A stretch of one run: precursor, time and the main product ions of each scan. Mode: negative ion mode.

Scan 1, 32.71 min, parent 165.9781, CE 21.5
57.9745 1
134.0059 1
165.9781 100

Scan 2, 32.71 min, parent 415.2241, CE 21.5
68.0624 81
112.0732 88
112.9841 100
216.8455 94
225.2415 82
244.9126 78
255.2319 83

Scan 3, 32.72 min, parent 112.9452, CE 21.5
59.0488 2
68.9942 100

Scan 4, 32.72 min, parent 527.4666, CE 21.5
61.9618 1
91.0205 2
93.0163 1
111.0182 1
112.9842 1
122.1167 1
149.8425 1
212.9106 2
241.9132 4
256.9100 1
378.0117 1
435.4203 3
527.4662 100

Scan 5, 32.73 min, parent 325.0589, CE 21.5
161.0170 1
162.0247 31
163.0325 17
325.0587 100

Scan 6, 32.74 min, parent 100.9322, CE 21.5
57.0332 3
100.9320 100

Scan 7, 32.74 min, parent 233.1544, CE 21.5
57.9163 1
68.9940 1
84.0676 1
100.9245 2
112.9842 12
115.9194 1
116.9201 1
117.9270 1
120.0807 1
137.0030 2
138.8969 1
138.9988 38
144.9516 1
157.8843 4
158.8835 2
158.8923 4
159.8930 5
176.9416 2
188.9423 6
200.8659 6
200.9394 17
201.8645 4
201.9403 16
205.1347 1
215.1542 1
233.1518 100

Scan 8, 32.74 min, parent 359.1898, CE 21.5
82.0168 22
112.9841 62
132.9543 24
233.1655 100
295.1836 44
299.9124 22
314.2538 21
356.8654 22

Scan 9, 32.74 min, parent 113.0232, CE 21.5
59.0487 2
68.9942 100

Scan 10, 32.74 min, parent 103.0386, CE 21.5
57.0331 100
59.0488 31
61.9867 9
103.0387 20

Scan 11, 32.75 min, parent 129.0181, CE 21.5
61.9868 57
85.0280 100
101.0232 33
129.0182 89

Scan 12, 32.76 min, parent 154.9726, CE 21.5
58.9900 12
60.9856 29
68.9942 20
101.0372 2
112.9842 100
154.9729 2

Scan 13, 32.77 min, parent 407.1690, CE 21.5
51.7647 3
52.9724 3
68.9942 6
70.5927 5
70.5968 16
76.2316 3
94.4152 3
110.3289 3
112.9842 100
115.3811 3

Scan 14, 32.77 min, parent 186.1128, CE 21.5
70.9400 13
111.9895 2
112.9843 4
125.0958 51
129.8546 3
142.0944 4
142.8972 16
158.8918 21
186.1127 100

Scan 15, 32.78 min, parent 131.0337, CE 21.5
70.0491 12
82.9650 13
85.0644 29
87.0435 100
113.9248 44
131.0340 48

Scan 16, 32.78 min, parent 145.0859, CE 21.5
83.0487 29
99.0802 17
99.9243 6
100.9323 30
101.0593 31
101.9323 6
115.9194 100
116.9195 9
127.0390 4
145.0857 23

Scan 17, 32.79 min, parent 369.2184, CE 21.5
162.0714 4
232.9865 24
233.1657 79
295.1814 100

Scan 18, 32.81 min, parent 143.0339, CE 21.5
70.0048 46
70.0091 100
97.1157 13
103.0087 12
113.9246 18

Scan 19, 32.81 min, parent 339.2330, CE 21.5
163.1115 4
339.2329 100

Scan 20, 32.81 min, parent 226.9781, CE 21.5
68.9942 7
112.9842 100

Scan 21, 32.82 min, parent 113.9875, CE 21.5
57.0330 5
59.0486 4
68.9942 100
69.9976 87
113.9875 18

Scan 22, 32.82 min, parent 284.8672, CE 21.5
70.0066 5
70.0109 9
112.9841 5
158.8891 11
252.8769 100
284.8671 3

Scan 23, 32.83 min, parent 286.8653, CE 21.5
70.9553 3
70.9594 8
112.9844 7
120.9981 2
160.8879 12
254.8752 100
255.8757 3

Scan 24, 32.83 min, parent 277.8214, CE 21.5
70.0881 48
88.0395 5
112.9841 15
183.8335 100
243.2271 7
277.8214 88

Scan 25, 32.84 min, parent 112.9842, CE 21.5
59.0487 2
68.9942 100
112.9842 10

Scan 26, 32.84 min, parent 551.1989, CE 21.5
68.9942 10
112.9842 100

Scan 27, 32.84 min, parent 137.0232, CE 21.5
93.0331 100
93.0444 13
108.0201 18
137.0234 67

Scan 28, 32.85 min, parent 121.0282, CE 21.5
70.5824 11
70.5866 7
78.9795 3
115.9987 2
121.0281 100

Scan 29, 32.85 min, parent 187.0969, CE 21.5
59.0123 3
99.9245 7
100.9322 3
112.9840 2
115.9194 8
116.9271 4
125.0959 49
126.0996 4
142.8971 15
143.0699 2
143.1067 4
143.8979 21
157.9303 2
158.8921 24
159.8928 36
187.0970 100

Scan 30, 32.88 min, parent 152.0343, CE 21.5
69.9098 26
122.0357 5
152.0341 100

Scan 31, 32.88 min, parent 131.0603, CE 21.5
85.0644 6
87.0438 18
99.9252 3
102.8623 2
113.9250 3
117.9588 3
131.0604 100

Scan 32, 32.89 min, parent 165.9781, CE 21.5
57.9744 1
134.0059 1
165.9781 100

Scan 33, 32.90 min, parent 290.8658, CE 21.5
164.8881 12
258.8757 100
290.8651 3

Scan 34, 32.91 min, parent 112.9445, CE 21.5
68.9942 100

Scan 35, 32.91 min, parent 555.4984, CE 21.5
68.0252 1
70.9883 7
91.0205 3
287.7764 2
404.2450 2
463.4524 6
555.4979 100

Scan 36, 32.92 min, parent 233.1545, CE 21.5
73.0924 1
83.0487 2
112.9842 11
137.0031 2
138.9988 33
139.8914 1
144.9514 1
157.8846 4
158.8843 3
158.8931 3
159.0650 1
159.8928 5
187.9346 1
188.9412 6
200.8651 6
200.9394 15
201.8642 3
201.9400 14
215.1554 1
233.1552 100

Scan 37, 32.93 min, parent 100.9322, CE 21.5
57.0330 3
64.9254 2
100.9320 100

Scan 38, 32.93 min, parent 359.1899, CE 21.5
71.8981 19
72.0436 19
91.0214 22
112.9843 69
197.7831 24
233.1650 100
295.1815 33
352.2398 26

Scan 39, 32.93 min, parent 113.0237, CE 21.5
68.9943 100

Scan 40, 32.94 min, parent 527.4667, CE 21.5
91.0205 2
93.0164 2
95.1204 1
112.9844 1
165.0507 1
212.9108 4
215.9336 2
232.2224 1
241.9136 6
278.1894 1
435.4210 3
453.0063 1
527.4664 100

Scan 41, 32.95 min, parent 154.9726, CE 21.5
58.9900 11
60.9856 28
68.9942 18
112.9842 100
154.9731 3

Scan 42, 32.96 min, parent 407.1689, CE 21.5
63.0287 2
68.9943 7
112.9842 100
113.8720 3
301.0144 3
383.7564 3

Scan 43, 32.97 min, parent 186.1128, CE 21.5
99.9244 3
112.9836 3
115.9194 3
116.8625 2
125.0958 48
142.0939 5
142.8969 18
143.0694 3
158.8918 26
169.0858 3
186.1127 100

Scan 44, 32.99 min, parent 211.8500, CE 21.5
118.9227 3
179.8585 100
180.8584 46
211.8483 14

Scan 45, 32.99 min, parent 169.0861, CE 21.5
65.9938 6
97.0644 7
125.0596 16
125.0958 100
134.8643 14
134.8937 7
169.0864 43

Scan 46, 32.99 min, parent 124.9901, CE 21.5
96.9587 100
112.8405 7
124.9903 66

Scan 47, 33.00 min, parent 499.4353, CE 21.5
53.0358 1
91.0207 3
93.0168 2
112.9842 6
383.4733 2
407.3896 7
499.4352 100

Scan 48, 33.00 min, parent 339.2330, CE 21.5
163.1114 4
339.2329 100

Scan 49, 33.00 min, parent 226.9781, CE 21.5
68.9942 8
112.9842 100

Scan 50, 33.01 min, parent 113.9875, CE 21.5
57.0331 4
59.0487 6
68.9943 100
69.9976 90
113.9876 14

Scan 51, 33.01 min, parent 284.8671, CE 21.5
75.0071 2
112.9840 5
158.8892 12
252.8770 100
284.8669 3

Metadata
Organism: Solanum lycopersicum
Mass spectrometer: Thermo Q Exactive Plus Orbitrap
Sample: method: C30 reversed phase, negative mode; extract: isopropanol/chloroform/methanol lipid extraction; material: roots; strain: Moneymaker; treatment: control (no waterlogging); chromatography: Reversed phase; Thermo Accucore C30 (150 x 2.1mm,2.6um)
Data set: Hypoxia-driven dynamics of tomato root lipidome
